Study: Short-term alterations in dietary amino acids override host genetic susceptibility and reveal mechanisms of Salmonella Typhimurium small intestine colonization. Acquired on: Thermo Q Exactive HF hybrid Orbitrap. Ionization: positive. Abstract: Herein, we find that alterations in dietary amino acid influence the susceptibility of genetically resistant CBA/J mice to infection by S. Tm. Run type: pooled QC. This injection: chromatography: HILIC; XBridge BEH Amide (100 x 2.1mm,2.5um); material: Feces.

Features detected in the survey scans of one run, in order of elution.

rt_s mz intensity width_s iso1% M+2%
233 103.839 1.1e6 6 - -
233 104.376 9.7e5 6 - -
233 336.137 9.6e5 10 - -
235 104.113 1.9e6 8 - -
235 104.089 8.3e5 8 - -
235 126.066 4.8e5 10 - -
235 746.461 4.3e5 10 - -
235 401.276 3.5e5 6 - -
235 116.071 3.2e5 10 - -
235 556.298 2.2e6 8 27 9
235 502.324 8.1e5 7 - -
235 104.116 6.9e5 11 - -
235 129.073 3.3e5 13 - -
235 483.277 2.8e5 7 - -
237 74.096 1.9e6 11 - -
238 160.133 2.1e6 7 - -
238 614.351 1.6e6 12 - -
238 561.357 1.2e6 10 30 -
238 619.410 4.2e5 5 - -
240 134.129 6.5e5 7 - -
240 289.223 5.6e5 14 - -
240 374.276 4.0e5 14 - -
240 307.122 3.0e5 11 - -
242 92.037 8.6e5 25 7 -
242 293.113 5.8e5 7 16 -
242 615.354 5.2e5 11 - -
242 450.139 4.0e5 8 27 -
242 213.102 3.4e5 8 - -
243 105.110 2.0e6 7 - -
243 797.468 1.1e6 11 40 14
243 513.300 7.1e5 16 - -
243 721.506 4.3e5 16 49 15
243 386.276 3.3e5 14 19 -
243 179.035 3.2e5 9 - -
243 444.380 3.1e5 15 - -
245 519.310 1.8e6 14 28 4
245 360.260 9.4e5 9 18 -
245 496.273 8.9e5 18 31 -
245 118.086 4.8e5 37 - -
245 502.284 3.3e5 16 34 -
245 445.233 2.8e5 15 28 -
246 459.329 3.9e5 11 19 -
246 297.127 3.5e5 10 16 -
247 302.207 1.2e6 11 14 -
247 565.155 8.1e5 11 29 8
247 478.262 5.7e5 15 29 -
247 286.140 5.7e5 13 - -
249 286.151 8.7e5 9 11 -
249 336.138 2.9e5 7 21 -
249 362.192 2.8e5 7 - -
250 304.176 2.5e6 7 15 -
250 509.289 3.7e5 9 - -
252 434.327 2.3e6 13 28 5
252 413.276 9.6e5 10 21 -
252 263.142 8.8e5 14 12 -
252 514.284 8.4e5 11 30 -
252 270.192 8.3e5 10 14 -
252 467.250 6.4e5 7 22 -
252 114.066 6.0e5 6 7 -
252 339.141 5.8e5 7 - -
252 102.128 4.9e5 26 10 -
252 416.316 4.2e5 11 27 -
252 578.280 3.9e5 13 29 -
252 548.336 3.5e5 11 24 -
252 346.234 3.2e5 12 14 -
252 401.276 2.8e5 23 23 -
253 549.320 1.4e6 14 27 5
253 250.080 1.1e6 10 12 -
253 359.135 4.3e5 10 - -
254 148.043 1.8e6 9 6 -
254 316.223 1.0e6 10 16 -
254 507.274 3.9e5 8 30 -
254 668.401 3.2e5 10 47 -
254 113.048 3.1e5 10 - -
254 155.129 3.1e5 8 - -
256 265.155 2.5e6 7 15 -
256 295.165 2.1e6 8 17 -
256 328.223 1.9e6 15 17 -
256 90.092 1.3e6 8 - -
256 533.274 1.0e6 9 29 -
258 500.167 1.8e6 7 21 -
258 548.295 5.7e5 10 27 -
258 630.382 4.3e5 12 32 -
258 254.139 3.9e5 8 12 -
258 314.207 3.5e5 7 - -
259 313.125 5.3e5 7 13 -
259 431.287 5.0e5 8 27 -
259 447.092 4.9e5 10 25 -
259 573.361 2.8e5 7 32 -
260 273.076 1.9e6 8 10 -
260 291.070 1.7e6 10 11 -
260 537.169 1.6e6 8 23 5
260 541.157 1.1e6 8 27 -
260 295.058 6.3e5 10 12 -
260 559.151 5.5e5 8 22 -
260 563.139 3.6e5 8 24 -
261 287.146 1.9e6 7 9 -
261 127.123 1.6e6 10 9 -
261 84.081 8.6e5 10 7 -
263 332.124 1.6e6 7 12 -
